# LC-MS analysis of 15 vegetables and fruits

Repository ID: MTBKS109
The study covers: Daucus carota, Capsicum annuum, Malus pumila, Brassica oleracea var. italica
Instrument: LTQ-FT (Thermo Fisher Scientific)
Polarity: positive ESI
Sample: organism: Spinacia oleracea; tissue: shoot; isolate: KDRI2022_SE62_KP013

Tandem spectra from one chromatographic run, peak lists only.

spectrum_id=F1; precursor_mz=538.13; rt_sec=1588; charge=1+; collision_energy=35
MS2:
231.08 | 6.6
305.99 | 11.9
317.03 | 5.0
333.99 | 100.0
409.04 | 66.7
520.18 | 11.4

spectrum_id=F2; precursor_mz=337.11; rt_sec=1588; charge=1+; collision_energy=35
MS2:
116.90 | 3.0
143.00 | 8.0
161.00 | 12.8
184.92 | 3.7
202.96 | 17.3
215.04 | 11.7
233.03 | 14.8
283.05 | 4.3
301.05 | 6.2
319.06 | 100.0

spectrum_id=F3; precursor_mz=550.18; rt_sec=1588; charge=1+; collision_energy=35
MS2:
170.00 | 8.7
356.21 | 16.6
374.18 | 100.0
400.18 | 22.4
418.19 | 99.2
464.25 | 22.3
470.27 | 8.3
488.16 | 12.1
506.14 | 63.5
532.18 | 31.5

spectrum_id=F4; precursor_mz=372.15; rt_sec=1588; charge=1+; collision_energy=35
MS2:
319.13 | 5.3
337.09 | 100.0
354.67 | 16.8
363.02 | 3.1

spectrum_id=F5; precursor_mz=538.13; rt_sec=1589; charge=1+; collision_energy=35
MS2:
230.98 | 6.3
305.89 | 10.9
307.02 | 9.4
318.08 | 3.8
333.99 | 78.8
335.03 | 100.0
409.03 | 44.4
410.11 | 80.2
520.15 | 4.0
521.14 | 19.8

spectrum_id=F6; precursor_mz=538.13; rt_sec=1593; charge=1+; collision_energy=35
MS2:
231.07 | 6.3
306.03 | 11.1
317.08 | 5.4
334.01 | 100.0
409.03 | 76.3
520.12 | 12.3

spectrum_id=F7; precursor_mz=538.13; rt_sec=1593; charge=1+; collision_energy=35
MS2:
231.03 | 8.0
232.06 | 4.0
306.10 | 10.6
307.09 | 13.0
318.06 | 8.0
334.06 | 68.4
335.01 | 100.0
409.04 | 36.3
410.04 | 98.7
521.16 | 19.7

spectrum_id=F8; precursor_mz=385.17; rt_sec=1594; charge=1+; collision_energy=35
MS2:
213.02 | 32.5
252.32 | 16.7
253.08 | 79.6
254.07 | 15.2
270.03 | 34.2
320.07 | 36.9
320.78 | 13.9
324.90 | 15.3
367.02 | 100.0
376.61 | 23.1

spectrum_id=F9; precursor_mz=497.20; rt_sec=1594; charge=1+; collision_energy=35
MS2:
239.05 | 6.1
241.03 | 3.6
259.07 | 15.1
326.07 | 3.3
387.09 | 10.8
394.25 | 5.5
404.15 | 69.2
422.11 | 100.0
461.12 | 11.5
479.26 | 24.5

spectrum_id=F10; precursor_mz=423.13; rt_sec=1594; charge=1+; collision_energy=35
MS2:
275.94 | 30.8
295.21 | 30.8
308.27 | 32.3
377.06 | 70.8
400.29 | 63.5
404.46 | 34.1
405.27 | 100.0
406.22 | 37.3
411.66 | 30.6
413.63 | 63.2

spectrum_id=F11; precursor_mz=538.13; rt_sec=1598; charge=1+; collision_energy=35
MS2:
230.98 | 5.7
305.98 | 6.4
317.07 | 5.0
334.05 | 100.0
409.00 | 69.4
520.17 | 10.6

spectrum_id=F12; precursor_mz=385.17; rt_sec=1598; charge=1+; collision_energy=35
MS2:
173.01 | 13.9
213.09 | 25.4
223.05 | 17.5
252.89 | 93.7
270.21 | 35.1
288.32 | 14.1
367.03 | 100.0
368.14 | 16.9
376.00 | 21.7
376.82 | 25.9

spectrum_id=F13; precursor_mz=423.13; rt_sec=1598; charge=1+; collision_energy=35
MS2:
276.11 | 25.7
304.27 | 23.1
308.07 | 45.3
361.28 | 31.4
377.28 | 45.0
405.04 | 100.0
406.33 | 28.5
407.79 | 32.5
410.84 | 20.2
413.82 | 37.5

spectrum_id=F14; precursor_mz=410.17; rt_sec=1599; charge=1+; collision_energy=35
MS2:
239.03 | 7.9
296.15 | 6.6
307.06 | 27.6
335.11 | 100.0
392.19 | 18.7

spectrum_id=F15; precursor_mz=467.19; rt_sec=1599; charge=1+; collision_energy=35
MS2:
239.15 | 4.4
364.20 | 16.4
392.18 | 100.0
449.28 | 12.8

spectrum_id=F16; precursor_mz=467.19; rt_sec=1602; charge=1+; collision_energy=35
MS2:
239.05 | 5.7
364.15 | 17.4
374.25 | 3.9
392.11 | 100.0
449.15 | 9.9

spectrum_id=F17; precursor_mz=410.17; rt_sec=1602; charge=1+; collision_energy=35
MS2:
239.06 | 11.0
296.04 | 6.4
307.16 | 28.7
335.03 | 100.0
392.12 | 21.0

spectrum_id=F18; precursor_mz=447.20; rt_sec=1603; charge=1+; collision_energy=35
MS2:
150.04 | 3.3
167.06 | 3.7
178.06 | 4.0
193.01 | 3.8
195.00 | 72.9
220.93 | 9.0
310.15 | 8.3
340.22 | 35.7
358.14 | 59.8
429.20 | 100.0

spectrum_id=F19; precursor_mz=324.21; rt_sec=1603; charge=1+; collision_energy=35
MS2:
212.08 | 3.7
268.11 | 100.0

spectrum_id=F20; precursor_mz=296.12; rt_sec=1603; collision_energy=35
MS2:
193.00 | 8.0
220.92 | 100.0
272.61 | 3.4
278.01 | 3.9
286.94 | 3.6

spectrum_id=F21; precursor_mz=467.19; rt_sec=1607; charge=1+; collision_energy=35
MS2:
239.06 | 4.4
364.13 | 18.9
392.18 | 100.0
449.20 | 10.9

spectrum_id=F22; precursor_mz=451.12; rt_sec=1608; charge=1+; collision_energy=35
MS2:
304.18 | 53.8
343.59 | 41.5
407.22 | 42.4
413.89 | 42.3
422.30 | 42.1
433.17 | 100.0
437.62 | 46.1
439.68 | 41.6
442.02 | 54.9
442.93 | 88.1

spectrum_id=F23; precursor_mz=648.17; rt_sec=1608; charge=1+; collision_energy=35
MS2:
357.03 | 55.0
411.15 | 3.6
486.13 | 100.0
519.03 | 8.9
573.13 | 3.5

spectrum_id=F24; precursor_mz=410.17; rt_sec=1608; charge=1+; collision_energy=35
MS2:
229.10 | 7.6
239.00 | 10.7
296.03 | 6.7
307.15 | 31.3
334.98 | 100.0
364.18 | 3.2
386.80 | 3.7
392.15 | 32.7

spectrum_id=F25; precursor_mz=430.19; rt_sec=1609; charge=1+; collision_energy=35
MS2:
182.06 | 48.6
214.89 | 44.0
232.41 | 33.4
233.02 | 79.2
250.72 | 100.0
280.76 | 45.1
394.33 | 66.3
394.98 | 31.7
412.13 | 90.6
412.94 | 55.5

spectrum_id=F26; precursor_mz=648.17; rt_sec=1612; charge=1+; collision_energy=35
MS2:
357.06 | 61.8
411.10 | 3.0
486.09 | 100.0
519.13 | 9.7

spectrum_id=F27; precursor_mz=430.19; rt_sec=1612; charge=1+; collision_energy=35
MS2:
214.91 | 61.2
232.92 | 97.9
250.73 | 64.6
280.72 | 76.3
294.95 | 42.6
314.16 | 37.3
394.52 | 100.0
411.16 | 32.8
412.22 | 81.4
421.37 | 34.9

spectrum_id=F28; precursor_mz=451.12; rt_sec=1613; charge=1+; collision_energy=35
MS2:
259.27 | 15.5
276.22 | 29.9
304.20 | 66.1
322.26 | 34.4
340.21 | 17.0
407.27 | 18.0
419.77 | 13.4
433.22 | 63.1
434.26 | 100.0
442.37 | 31.1

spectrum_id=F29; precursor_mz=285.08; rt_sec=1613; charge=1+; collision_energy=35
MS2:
152.91 | 100.0

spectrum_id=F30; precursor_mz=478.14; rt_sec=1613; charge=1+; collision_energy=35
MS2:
177.02 | 16.6
194.98 | 65.5
284.08 | 36.8
315.95 | 100.0
339.03 | 13.5
357.01 | 25.9
412.28 | 4.9
460.19 | 17.8
469.00 | 5.2
469.77 | 5.7

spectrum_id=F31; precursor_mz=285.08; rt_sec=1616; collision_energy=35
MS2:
152.89 | 100.0

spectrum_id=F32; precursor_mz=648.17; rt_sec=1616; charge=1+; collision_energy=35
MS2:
357.06 | 57.4
411.02 | 3.6
486.08 | 100.0
519.07 | 9.7

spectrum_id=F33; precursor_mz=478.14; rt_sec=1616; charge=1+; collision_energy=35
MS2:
153.05 | 5.4
176.92 | 21.3
195.01 | 78.2
284.01 | 35.4
315.86 | 100.0
338.87 | 10.5
356.49 | 4.3
357.09 | 10.0
460.20 | 9.1
468.75 | 3.1

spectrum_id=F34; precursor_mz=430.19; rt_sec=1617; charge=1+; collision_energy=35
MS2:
215.07 | 26.3
232.96 | 71.5
250.04 | 30.5
250.80 | 26.8
314.03 | 32.0
315.00 | 28.0
385.15 | 36.5
394.78 | 30.7
412.17 | 100.0
421.74 | 35.5

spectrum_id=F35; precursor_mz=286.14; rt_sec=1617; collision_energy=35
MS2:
111.92 | 20.9
128.93 | 27.7
139.88 | 100.0
146.93 | 17.7
152.97 | 31.2
153.92 | 38.0
156.95 | 3.7
239.93 | 9.7
268.00 | 68.8
269.06 | 13.4

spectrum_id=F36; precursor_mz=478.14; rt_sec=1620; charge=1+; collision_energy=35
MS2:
152.87 | 6.9
177.04 | 17.2
194.93 | 82.0
284.09 | 29.0
315.84 | 100.0
338.99 | 11.7
356.78 | 9.4
364.22 | 3.1
459.97 | 6.2

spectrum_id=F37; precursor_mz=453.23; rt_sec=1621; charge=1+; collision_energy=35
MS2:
268.19 | 3.7
286.05 | 100.0

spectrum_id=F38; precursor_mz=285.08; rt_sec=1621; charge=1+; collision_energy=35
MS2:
152.92 | 100.0

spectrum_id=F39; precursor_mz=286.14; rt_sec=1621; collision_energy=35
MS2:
111.97 | 21.4
128.93 | 30.2
139.89 | 100.0
146.93 | 17.9
152.96 | 10.7
153.97 | 12.6
156.99 | 5.0
239.98 | 8.4
268.01 | 70.2
269.02 | 13.1

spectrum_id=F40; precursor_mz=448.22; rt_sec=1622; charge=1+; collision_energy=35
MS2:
151.02 | 52.1
168.04 | 100.0
212.96 | 8.5
285.88 | 16.5
319.86 | 7.6
335.22 | 9.5
386.99 | 10.0
430.19 | 34.5
438.89 | 11.5
440.06 | 7.6

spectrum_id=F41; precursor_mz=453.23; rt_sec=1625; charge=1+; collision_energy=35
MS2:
286.14 | 100.0

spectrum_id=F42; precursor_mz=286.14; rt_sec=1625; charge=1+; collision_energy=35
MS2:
100.95 | 3.3
111.89 | 20.9
128.94 | 28.2
139.87 | 100.0
146.91 | 17.7
156.89 | 3.2
239.97 | 8.7
268.00 | 65.7
269.08 | 12.7

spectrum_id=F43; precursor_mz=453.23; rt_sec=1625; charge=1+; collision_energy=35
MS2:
286.10 | 75.7
287.10 | 100.0
392.21 | 5.6
416.17 | 6.1
425.92 | 5.2
436.11 | 10.9
437.13 | 3.2
445.04 | 3.7

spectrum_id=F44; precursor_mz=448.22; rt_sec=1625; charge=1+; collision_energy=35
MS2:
151.04 | 69.8
168.05 | 100.0
213.05 | 19.5
284.14 | 9.7
285.82 | 38.7
315.23 | 10.6
326.71 | 12.4
343.32 | 12.7
415.82 | 28.4
430.01 | 58.9

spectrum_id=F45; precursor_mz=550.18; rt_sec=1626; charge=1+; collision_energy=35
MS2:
170.03 | 10.9
356.08 | 15.6
374.25 | 91.7
400.19 | 18.5
418.11 | 100.0
464.24 | 16.4
470.23 | 9.9
488.20 | 15.3
506.15 | 60.6
532.16 | 26.7

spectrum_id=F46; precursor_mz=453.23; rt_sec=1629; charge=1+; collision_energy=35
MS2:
286.07 | 100.0
394.30 | 12.2

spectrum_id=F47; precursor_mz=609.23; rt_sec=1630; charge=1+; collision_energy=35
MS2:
324.13 | 100.0
480.25 | 11.1
591.01 | 6.1

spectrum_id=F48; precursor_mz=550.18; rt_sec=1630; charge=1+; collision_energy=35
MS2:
170.05 | 12.3
356.17 | 17.6
374.20 | 100.0
400.18 | 18.8
418.20 | 93.9
464.23 | 19.7
488.15 | 14.0
506.17 | 68.8
514.16 | 11.3
532.08 | 26.0

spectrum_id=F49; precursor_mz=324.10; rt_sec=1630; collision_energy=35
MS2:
212.10 | 4.4
268.12 | 100.0
306.21 | 6.6
307.11 | 25.1

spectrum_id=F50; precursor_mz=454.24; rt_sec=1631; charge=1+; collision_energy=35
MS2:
286.06 | 60.4
287.15 | 100.0
392.36 | 6.0
394.36 | 9.4
395.39 | 12.3
416.43 | 7.4
436.11 | 15.3
437.06 | 12.0
438.75 | 10.6
441.75 | 7.7

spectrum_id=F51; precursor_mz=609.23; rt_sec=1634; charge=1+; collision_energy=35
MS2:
324.12 | 100.0
480.20 | 6.9
591.65 | 4.1

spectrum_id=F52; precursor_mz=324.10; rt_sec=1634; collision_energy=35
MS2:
212.06 | 4.0
268.12 | 100.0
306.06 | 5.7
307.08 | 28.7

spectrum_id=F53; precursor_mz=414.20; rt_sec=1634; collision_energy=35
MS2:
198.96 | 97.6
217.02 | 100.0
244.27 | 32.5
258.82 | 45.0
295.02 | 81.8
367.98 | 37.0
378.83 | 69.1
396.13 | 74.6
396.77 | 70.2
405.00 | 47.2

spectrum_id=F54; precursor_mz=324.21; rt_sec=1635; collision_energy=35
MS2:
212.05 | 3.5
268.11 | 100.0
306.00 | 6.1
307.03 | 27.2

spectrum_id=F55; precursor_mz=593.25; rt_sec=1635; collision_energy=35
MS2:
291.08 | 4.7
308.12 | 100.0

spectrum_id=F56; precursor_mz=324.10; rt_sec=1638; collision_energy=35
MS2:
268.15 | 100.0
306.08 | 4.7
307.03 | 24.0

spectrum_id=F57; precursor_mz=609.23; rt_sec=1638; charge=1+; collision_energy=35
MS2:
324.04 | 100.0
480.17 | 7.7
599.94 | 6.1

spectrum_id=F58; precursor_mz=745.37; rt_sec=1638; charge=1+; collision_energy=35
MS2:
268.03 | 17.0
351.18 | 53.0
359.29 | 14.8
369.10 | 14.4
478.28 | 25.1
480.14 | 66.3
498.13 | 13.7
581.15 | 14.4
599.30 | 26.9
727.33 | 100.0

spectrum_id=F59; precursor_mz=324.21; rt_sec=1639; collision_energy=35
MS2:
212.06 | 3.9
268.08 | 100.0
306.06 | 4.9
307.11 | 24.8

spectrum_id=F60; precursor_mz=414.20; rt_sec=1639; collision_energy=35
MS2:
199.00 | 100.0
216.93 | 65.4
246.85 | 28.0
295.04 | 31.8
367.76 | 26.8
378.66 | 29.4
395.46 | 30.2
396.24 | 95.1
396.92 | 72.8
405.54 | 30.6

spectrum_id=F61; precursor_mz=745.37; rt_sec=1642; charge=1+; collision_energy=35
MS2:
268.08 | 20.2
351.14 | 70.0
359.21 | 12.4
369.03 | 22.8
478.37 | 32.1
480.14 | 70.5
581.17 | 19.5
599.29 | 28.9
709.37 | 14.8
727.36 | 100.0

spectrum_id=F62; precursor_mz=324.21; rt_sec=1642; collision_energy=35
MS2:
212.13 | 3.0
268.11 | 100.0
305.97 | 3.6
307.10 | 22.4

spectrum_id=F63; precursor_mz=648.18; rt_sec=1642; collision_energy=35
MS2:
254.01 | 3.4
357.04 | 56.1
411.16 | 3.8
486.05 | 100.0
519.12 | 9.1

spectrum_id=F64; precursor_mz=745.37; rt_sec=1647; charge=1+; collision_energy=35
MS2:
267.99 | 14.1
351.11 | 61.5
369.22 | 18.2
478.27 | 17.8
480.21 | 70.6
498.21 | 15.4
581.26 | 23.9
599.28 | 34.7
709.40 | 10.5
727.36 | 100.0

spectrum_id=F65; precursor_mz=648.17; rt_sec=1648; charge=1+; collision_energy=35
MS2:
357.04 | 59.7
486.10 | 100.0
519.03 | 7.0

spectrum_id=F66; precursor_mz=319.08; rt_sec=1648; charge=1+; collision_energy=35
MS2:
157.00 | 32.2
184.97 | 28.0
200.82 | 25.4
212.98 | 85.1
214.10 | 31.6
282.90 | 13.0
300.02 | 100.0
301.09 | 75.3
304.55 | 13.6
309.66 | 22.9

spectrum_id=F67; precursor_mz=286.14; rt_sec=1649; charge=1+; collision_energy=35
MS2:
100.83 | 4.6
111.89 | 20.8
115.86 | 7.1
128.95 | 28.5
139.89 | 100.0
146.98 | 18.7
157.08 | 3.3
240.04 | 10.7
268.03 | 76.7
269.14 | 15.0

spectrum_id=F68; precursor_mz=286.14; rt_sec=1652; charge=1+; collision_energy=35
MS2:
100.94 | 4.2
111.95 | 20.1
128.89 | 30.7
139.88 | 100.0
147.01 | 17.3
157.04 | 3.3
240.05 | 10.4
268.01 | 70.2
269.07 | 12.1
276.87 | 3.1

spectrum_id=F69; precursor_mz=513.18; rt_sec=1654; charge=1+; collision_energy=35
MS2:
283.11 | 8.7
301.14 | 5.1
376.12 | 3.6
384.07 | 9.8
394.03 | 31.8
477.20 | 11.9
495.23 | 100.0
504.18 | 3.0

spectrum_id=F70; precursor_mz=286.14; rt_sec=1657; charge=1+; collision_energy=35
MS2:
100.94 | 4.8
111.92 | 20.3
128.92 | 28.4
139.89 | 100.0
146.97 | 19.3
240.04 | 8.0
268.01 | 70.3
268.99 | 12.5

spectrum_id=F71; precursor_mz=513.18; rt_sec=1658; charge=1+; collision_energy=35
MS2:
213.08 | 3.3
283.05 | 5.3
301.22 | 3.1
340.23 | 3.3
384.05 | 25.6
394.04 | 34.2
438.10 | 4.4
477.22 | 7.5
495.15 | 100.0

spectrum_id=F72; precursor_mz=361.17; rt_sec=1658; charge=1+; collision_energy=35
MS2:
200.00 | 31.6
228.05 | 100.0
343.12 | 12.1
344.11 | 11.6
346.13 | 5.2

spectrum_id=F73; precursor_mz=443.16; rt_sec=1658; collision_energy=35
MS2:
281.04 | 100.0

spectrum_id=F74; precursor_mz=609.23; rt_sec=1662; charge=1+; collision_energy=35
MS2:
324.07 | 100.0
480.14 | 3.5

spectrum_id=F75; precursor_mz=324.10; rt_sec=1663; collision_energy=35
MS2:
211.96 | 3.2
268.15 | 100.0
306.08 | 6.1
307.06 | 26.8

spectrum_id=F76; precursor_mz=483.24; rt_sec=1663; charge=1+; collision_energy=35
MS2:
286.06 | 100.0
398.17 | 4.6
398.81 | 3.2
465.18 | 3.3

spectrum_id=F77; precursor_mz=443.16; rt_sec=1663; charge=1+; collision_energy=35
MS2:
281.05 | 100.0

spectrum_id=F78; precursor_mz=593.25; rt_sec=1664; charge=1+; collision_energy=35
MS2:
291.04 | 5.4
308.14 | 100.0

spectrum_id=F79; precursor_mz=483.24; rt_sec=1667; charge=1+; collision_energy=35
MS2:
286.01 | 100.0
452.16 | 3.1
473.80 | 3.7

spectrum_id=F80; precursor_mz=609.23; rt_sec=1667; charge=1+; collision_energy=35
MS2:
324.17 | 100.0
480.22 | 9.8
570.61 | 3.9
591.12 | 6.2

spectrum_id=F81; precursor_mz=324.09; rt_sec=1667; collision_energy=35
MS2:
268.18 | 100.0
306.23 | 4.6
307.03 | 23.4

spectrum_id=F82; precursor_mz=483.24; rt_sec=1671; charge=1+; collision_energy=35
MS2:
237.17 | 4.1
286.07 | 100.0

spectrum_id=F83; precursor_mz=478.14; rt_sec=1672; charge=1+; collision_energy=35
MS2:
177.07 | 20.1
181.00 | 7.2
195.04 | 86.1
197.92 | 8.5
284.12 | 49.3
315.96 | 100.0
356.91 | 12.4
364.20 | 17.3
365.13 | 22.3
460.04 | 12.4

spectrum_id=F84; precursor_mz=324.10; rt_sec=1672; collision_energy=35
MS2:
212.02 | 3.3
268.09 | 100.0
306.19 | 4.1
307.03 | 13.1

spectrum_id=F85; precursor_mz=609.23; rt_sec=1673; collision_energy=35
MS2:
324.13 | 100.0
480.19 | 20.5
550.70 | 4.2
556.95 | 4.0
578.50 | 4.7
590.68 | 9.1
591.28 | 5.5
592.06 | 7.3
599.68 | 3.7
600.47 | 3.3

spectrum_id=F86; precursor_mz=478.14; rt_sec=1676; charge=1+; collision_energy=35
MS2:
153.06 | 8.5
177.05 | 16.3
181.09 | 10.1
195.03 | 76.0
198.00 | 22.1
284.07 | 42.6
315.95 | 100.0
364.25 | 24.0
365.24 | 14.4
460.14 | 14.7

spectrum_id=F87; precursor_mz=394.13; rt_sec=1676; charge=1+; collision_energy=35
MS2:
229.87 | 6.4
247.13 | 3.5
248.03 | 11.0
265.04 | 100.0
302.20 | 3.5
319.11 | 3.5
330.24 | 10.1
376.14 | 3.9

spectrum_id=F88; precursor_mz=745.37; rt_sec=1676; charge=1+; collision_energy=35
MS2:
268.03 | 14.7
332.14 | 14.2
351.07 | 77.1
478.40 | 16.2
480.09 | 82.0
498.17 | 14.9
581.26 | 19.7
599.32 | 35.6
709.34 | 19.1
727.31 | 100.0

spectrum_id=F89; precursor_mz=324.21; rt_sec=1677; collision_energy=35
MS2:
212.08 | 3.7
268.10 | 100.0
306.17 | 3.1
306.99 | 6.3

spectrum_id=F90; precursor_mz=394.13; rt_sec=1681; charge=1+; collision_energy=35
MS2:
162.04 | 3.6
229.93 | 6.1
246.99 | 3.5
248.04 | 11.7
265.00 | 100.0
319.03 | 4.8
330.10 | 5.5

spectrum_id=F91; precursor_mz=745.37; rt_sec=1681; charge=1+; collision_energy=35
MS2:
268.10 | 21.5
351.22 | 67.0
359.25 | 16.3
369.20 | 15.8
478.25 | 22.7
480.15 | 68.6
581.29 | 19.6
599.13 | 36.5
727.24 | 100.0
728.48 | 19.4

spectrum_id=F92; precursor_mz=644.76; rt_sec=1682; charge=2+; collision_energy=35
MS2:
563.60 | 3.4
607.44 | 5.0
613.52 | 3.4
616.41 | 5.1
618.56 | 3.1
621.94 | 11.9
626.98 | 38.3
631.02 | 34.7
635.96 | 100.0

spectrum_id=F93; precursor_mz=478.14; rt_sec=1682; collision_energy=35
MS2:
181.04 | 41.1
195.10 | 87.9
197.87 | 61.3
284.04 | 49.6
315.86 | 100.0
364.24 | 74.5
365.26 | 31.3
454.50 | 33.3
460.28 | 55.7
469.32 | 50.8

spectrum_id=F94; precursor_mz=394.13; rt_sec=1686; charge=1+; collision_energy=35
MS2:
229.97 | 5.2
247.07 | 3.8
247.96 | 10.7
265.01 | 100.0
319.12 | 3.9
330.19 | 4.1

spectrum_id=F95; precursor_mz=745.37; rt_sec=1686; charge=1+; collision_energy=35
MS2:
248.13 | 11.3
268.00 | 12.8
351.11 | 48.8
359.12 | 15.3
369.08 | 16.6
478.34 | 20.3
480.10 | 57.5
581.25 | 13.8
599.31 | 39.2
727.26 | 100.0

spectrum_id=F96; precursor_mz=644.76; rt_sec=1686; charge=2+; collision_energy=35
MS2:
554.26 | 5.0
616.46 | 3.5
618.20 | 6.1
621.64 | 8.6
622.40 | 4.7
626.63 | 21.0
627.28 | 15.5
630.99 | 32.0
635.96 | 100.0

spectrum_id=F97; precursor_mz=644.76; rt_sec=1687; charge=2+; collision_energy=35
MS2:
607.19 | 3.2
612.89 | 3.9
618.43 | 4.6
621.63 | 4.9
622.51 | 6.6
626.96 | 28.0
627.80 | 6.0
631.02 | 24.8
635.96 | 100.0
636.79 | 14.5

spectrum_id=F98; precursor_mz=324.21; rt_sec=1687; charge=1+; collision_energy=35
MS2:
203.10 | 5.2
212.08 | 3.9
268.11 | 100.0

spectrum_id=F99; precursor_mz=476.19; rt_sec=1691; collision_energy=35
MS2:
216.10 | 3.1
363.20 | 100.0

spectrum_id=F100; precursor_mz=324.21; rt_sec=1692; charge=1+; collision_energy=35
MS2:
203.06 | 6.1
211.99 | 3.3
268.10 | 100.0
